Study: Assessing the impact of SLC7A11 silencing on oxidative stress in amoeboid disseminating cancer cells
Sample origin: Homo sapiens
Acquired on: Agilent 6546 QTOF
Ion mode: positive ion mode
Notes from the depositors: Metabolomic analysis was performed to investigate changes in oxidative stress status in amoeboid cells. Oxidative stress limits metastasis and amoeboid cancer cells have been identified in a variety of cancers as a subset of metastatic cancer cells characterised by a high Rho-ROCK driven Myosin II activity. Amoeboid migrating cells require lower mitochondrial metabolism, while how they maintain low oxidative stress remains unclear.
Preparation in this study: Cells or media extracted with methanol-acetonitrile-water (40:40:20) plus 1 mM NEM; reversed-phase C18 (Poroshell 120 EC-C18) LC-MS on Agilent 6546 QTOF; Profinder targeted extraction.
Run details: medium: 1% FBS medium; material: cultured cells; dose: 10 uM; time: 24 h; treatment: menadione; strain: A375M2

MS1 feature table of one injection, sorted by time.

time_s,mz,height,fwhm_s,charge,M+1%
318,254.081,9.0e3,34,1,19
318,167.080,6.6e3,36,-,-
319,200.928,6.7e3,84,-,-
320,180.929,1.7e4,140,-,-
320,304.948,9.8e3,14,-,-
320,632.786,6.3e3,72,-,-
320,232.099,5.6e3,36,-,-
320,352.933,5.1e3,109,-,-
321,376.892,1.0e4,136,-,-
321,326.929,8.2e3,9,-,-
321,342.895,7.9e3,14,-,-
321,253.089,7.1e3,15,-,-
322,213.086,1.1e4,33,1,14
322,118.927,6.9e3,142,-,-
322,440.859,6.4e3,83,-,-
323,322.075,5.3e3,47,-,-
324,128.070,1.5e4,48,1,10
325,360.022,5.1e3,49,-,-
327,275.060,8.8e3,47,-,-
327,278.905,5.3e3,99,-,-
328,258.108,6.2e3,81,-,-
329,396.891,6.5e3,19,-,-
329,398.872,5.4e3,109,-,-
330,218.888,1.1e4,87,-,-
330,604.789,9.8e3,126,-,-
330,374.915,8.0e3,121,-,-
331,418.876,7.6e3,91,-,-
331,396.885,6.5e3,12,-,-
331,236.909,5.2e3,22,-,-
332,157.096,1.2e4,45,-,-
332,102.942,7.9e3,93,-,-
332,396.897,6.6e3,12,-,-
332,394.850,5.6e3,128,-,-
335,102.925,2.9e4,140,-,-
335,246.933,9.7e3,145,-,-
335,362.983,8.9e3,77,-,-
335,158.968,7.3e3,132,-,-
337,198.036,8.7e3,11,-,-
338,198.939,2.8e4,136,-,-
339,218.909,6.7e3,90,-,-
339,389.963,5.3e3,14,-,-
340,412.860,2.7e4,130,-,-
340,396.895,6.8e3,7,-,-
340,648.752,5.4e3,80,-,-
341,327.078,9.4e3,62,-,-
342,428.034,1.1e4,41,-,-
343,281.123,6.2e3,23,-,-
344,450.015,5.6e3,44,-,-
345,428.827,2.8e4,131,-,-
345,116.940,2.6e4,137,-,-
345,214.926,1.6e4,9,-,-
345,434.843,1.5e4,136,-,-
345,239.965,8.3e3,88,1,24
348,374.902,1.6e4,127,-,-
348,588.821,1.1e4,131,-,-
349,196.916,1.1e4,114,-,-
349,626.768,5.6e3,130,-,-
350,133.031,1.4e4,11,-,-
350,150.057,9.6e3,12,-,-
350,396.895,6.7e3,19,-,-
351,280.089,9.8e3,51,-,-
351,104.052,9.4e3,12,-,-
352,372.869,9.9e3,128,-,-
353,102.054,7.7e3,17,-,-
355,176.979,5.7e3,21,-,-
357,121.050,9.5e3,91,-,-
358,418.872,5.1e3,10,-,-
359,145.049,5.3e3,11,-,-
363,396.884,7.1e3,31,-,-
368,170.099,8.2e3,40,-,-
368,922.003,5.5e3,33,-,-
369,486.958,9.1e3,17,-,-
370,215.101,7.4e3,36,-,-
370,502.925,7.0e3,15,1,27
370,314.949,5.9e3,32,-,-
371,464.978,2.8e4,14,1,15
371,449.001,7.9e3,16,-,-
371,183.083,6.5e3,36,-,-
371,449.013,5.4e3,10,-,-
372,272.159,3.2e4,15,1,18
372,295.032,3.2e4,14,1,12
372,273.037,1.9e4,8,1,23
372,209.127,1.8e4,18,-,-
372,152.037,1.7e4,13,-,-
372,352.907,1.2e4,36,-,-
372,405.025,8.6e3,12,-,-
372,640.940,6.2e3,11,-,-
373,105.044,1.3e4,36,-,-
373,223.071,1.2e4,18,-,-
373,198.961,5.5e3,120,-,-
373,255.132,5.2e3,27,-,-
373,117.056,5.1e3,40,-,-
373,270.974,5.1e3,16,-,-
374,150.054,6.7e3,16,-,-
375,330.927,2.9e4,34,1,8
375,118.064,1.2e4,33,-,-
375,136.023,5.1e3,35,-,-
376,110.975,1.9e4,38,-,-
377,154.964,1.6e4,36,-,-
377,368.874,1.6e4,37,-,-
